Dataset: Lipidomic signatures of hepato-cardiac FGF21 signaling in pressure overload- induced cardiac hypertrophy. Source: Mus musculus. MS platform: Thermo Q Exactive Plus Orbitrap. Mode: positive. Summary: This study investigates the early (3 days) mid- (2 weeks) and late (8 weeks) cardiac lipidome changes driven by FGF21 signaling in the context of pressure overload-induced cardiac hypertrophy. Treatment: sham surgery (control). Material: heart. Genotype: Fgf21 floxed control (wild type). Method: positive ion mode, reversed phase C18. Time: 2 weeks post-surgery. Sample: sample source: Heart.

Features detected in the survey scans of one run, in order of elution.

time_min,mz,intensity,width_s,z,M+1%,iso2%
0.18,195.1227,1.6e5,5,-,-,-
0.23,195.1227,1.6e5,8,-,-,-
0.37,195.1227,1.6e5,3,-,-,-
0.42,195.1227,1.5e5,3,-,-,-
0.52,227.2059,1.7e6,7,-,-,-
0.52,464.2981,1.1e5,10,-,-,-
0.55,160.1329,2.1e6,6,-,-,-
0.55,302.1953,1.3e6,6,-,-,-
0.55,357.2111,1.0e6,8,-,-,-
0.55,328.1957,7.7e5,6,-,-,-
0.55,372.2220,6.3e5,8,-,-,-
0.55,158.1537,5.4e5,6,-,-,-
0.55,184.1693,5.4e5,6,-,-,-
0.55,284.2060,3.7e5,10,-,-,-
0.55,328.2321,3.6e5,4,-,-,-
0.55,176.1278,3.4e5,6,-,-,-
0.55,298.1853,3.0e5,4,-,-,-
0.55,151.0962,2.8e5,10,-,-,-
0.55,284.1696,2.6e5,8,-,-,-
0.55,258.1694,2.5e5,6,-,-,-
0.55,164.1068,2.2e5,8,-,-,-
0.55,154.1223,2.1e5,13,-,-,-
0.55,240.1800,2.1e5,13,-,-,-
0.55,192.1380,1.3e5,17,-,-,-
0.58,188.1754,2.3e6,6,-,-,-
0.58,567.3634,9.6e5,8,-,-,-
0.58,330.2268,6.1e5,9,-,-,-
0.58,286.2005,5.7e5,8,-,-,-
0.58,182.1901,4.7e5,8,-,-,-
0.58,344.2423,4.0e5,8,-,-,-
0.58,226.1585,3.7e5,12,-,-,-
0.58,274.2005,2.1e5,6,-,-,-
0.58,238.1433,2.0e5,11,-,-,-
0.58,235.1679,1.9e5,13,-,-,-
0.58,167.1066,1.9e5,11,-,-,-
0.58,342.2268,1.7e5,11,-,-,-
0.58,180.1016,1.7e5,6,-,-,-
0.58,304.2112,1.5e5,13,-,-,-
0.58,170.1171,1.4e5,6,-,-,-
0.58,246.1694,1.4e5,10,-,-,-
